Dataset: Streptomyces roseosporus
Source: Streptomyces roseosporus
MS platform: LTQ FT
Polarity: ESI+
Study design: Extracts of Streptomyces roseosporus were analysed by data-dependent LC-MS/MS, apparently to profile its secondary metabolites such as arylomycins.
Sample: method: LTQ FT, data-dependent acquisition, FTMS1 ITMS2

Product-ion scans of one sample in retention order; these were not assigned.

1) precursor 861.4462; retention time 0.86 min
[(564.320 | 6),(647.370 | 6),(665.390 | 4),(813.538 | 39),(814.558 | 22),(815.545 | 18),(816.552 | 8),(825.547 | 7),(826.532 | 5),(831.540 | 7),(832.833 | 8),(833.568 | 43),(834.535 | 28),(835.541 | 11),(843.523 | 100),(844.499 | 64),(845.499 | 30),(846.466 | 9)]

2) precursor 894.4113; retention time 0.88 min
[(295.207 | 21),(548.408 | 16),(620.399 | 33),(621.386 | 21),(622.321 | 13),(679.350 | 15),(743.406 | 24),(848.494 | 26),(849.506 | 19),(850.507 | 16),(851.642 | 17),(858.432 | 78),(859.406 | 20),(865.393 | 17),(874.481 | 35),(875.460 | 66),(876.470 | 100),(877.445 | 33)]

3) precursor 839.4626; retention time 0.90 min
[(601.368 | 9),(629.377 | 10),(647.345 | 27),(648.369 | 17),(714.498 | 16),(715.430 | 11),(742.437 | 46),(743.465 | 34),(754.282 | 9),(797.610 | 9),(798.486 | 18),(813.542 | 10),(814.630 | 14),(815.521 | 94),(816.595 | 92),(824.388 | 34),(825.474 | 100),(826.470 | 87)]

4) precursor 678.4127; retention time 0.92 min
[(482.230 | 11),(527.197 | 40),(581.355 | 18),(590.516 | 13),(591.344 | 58),(592.360 | 17),(593.398 | 31),(636.276 | 21),(637.352 | 18),(644.288 | 11),(645.401 | 12),(650.485 | 12),(652.390 | 14),(662.353 | 100),(663.363 | 89),(664.375 | 46),(671.117 | 23),(672.107 | 18)]

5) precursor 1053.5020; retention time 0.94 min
[(603.354 | 32),(792.441 | 12),(820.239 | 14),(842.498 | 13),(866.992 | 11),(868.456 | 16),(875.450 | 23),(946.628 | 11),(971.705 | 13),(981.267 | 12),(1008.493 | 23),(1009.502 | 27),(1017.534 | 21),(1025.597 | 12),(1034.495 | 67),(1035.537 | 100),(1036.606 | 45),(1051.736 | 15)]

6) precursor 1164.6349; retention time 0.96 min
[(761.325 | 9),(818.390 | 23),(819.436 | 13),(832.409 | 23),(833.447 | 12),(846.398 | 21),(847.417 | 9),(860.427 | 27),(861.399 | 14),(908.437 | 11),(912.497 | 37),(913.456 | 21),(926.456 | 100),(927.458 | 49),(928.480 | 15),(1146.642 | 22),(1147.590 | 21),(1148.587 | 13)]

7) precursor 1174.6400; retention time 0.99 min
[(511.253 | 12),(777.485 | 31),(890.423 | 33),(891.394 | 25),(894.491 | 16),(908.422 | 98),(922.425 | 13),(934.563 | 25),(935.453 | 40),(936.486 | 31),(1129.554 | 12),(1138.526 | 16),(1139.539 | 13),(1146.622 | 11),(1154.807 | 24),(1155.706 | 53),(1156.617 | 100),(1157.660 | 18)]

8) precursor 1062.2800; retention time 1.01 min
[(502.286 | 21),(685.383 | 52),(686.499 | 27),(724.309 | 32),(725.399 | 19),(838.566 | 24),(839.522 | 22),(856.268 | 20),(866.416 | 32),(884.494 | 100),(964.372 | 24),(971.500 | 23),(972.556 | 24),(1017.531 | 25),(1029.822 | 19),(1042.609 | 44),(1043.496 | 99),(1044.491 | 66)]

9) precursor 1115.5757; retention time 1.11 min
[(858.419 | 20),(859.485 | 8),(876.412 | 40),(877.422 | 20),(890.392 | 9),(899.478 | 9),(900.463 | 13),(929.531 | 9),(1014.632 | 7),(1016.685 | 7),(1070.025 | 7),(1070.672 | 11),(1082.554 | 8),(1087.499 | 7),(1091.976 | 8),(1096.473 | 100),(1097.527 | 69),(1098.547 | 9)]

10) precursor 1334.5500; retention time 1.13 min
[(884.326 | 30),(1062.200 | 16),(1094.503 | 13),(1147.431 | 12),(1150.567 | 15),(1270.732 | 14),(1288.755 | 14),(1289.708 | 19),(1296.487 | 25),(1297.494 | 16),(1298.595 | 9),(1300.680 | 16),(1301.894 | 16),(1314.074 | 15),(1314.690 | 67),(1315.624 | 100),(1316.674 | 37),(1317.708 | 10)]

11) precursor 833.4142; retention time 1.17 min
[(451.371 | 4),(564.325 | 4),(647.278 | 14),(669.313 | 5),(686.316 | 4),(744.431 | 5),(757.331 | 5),(785.499 | 29),(786.543 | 4),(787.441 | 11),(797.460 | 7),(803.491 | 9),(804.645 | 8),(805.514 | 45),(814.373 | 16),(815.476 | 100),(816.455 | 6),(823.153 | 4)]

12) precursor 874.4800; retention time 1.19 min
[(331.158 | 12),(355.356 | 13),(502.228 | 10),(685.336 | 28),(688.379 | 10),(724.257 | 14),(742.472 | 9),(827.552 | 34),(829.533 | 16),(838.479 | 14),(839.540 | 14),(845.524 | 19),(847.569 | 34),(855.439 | 65),(856.420 | 41),(857.489 | 100),(864.052 | 15),(872.794 | 11)]
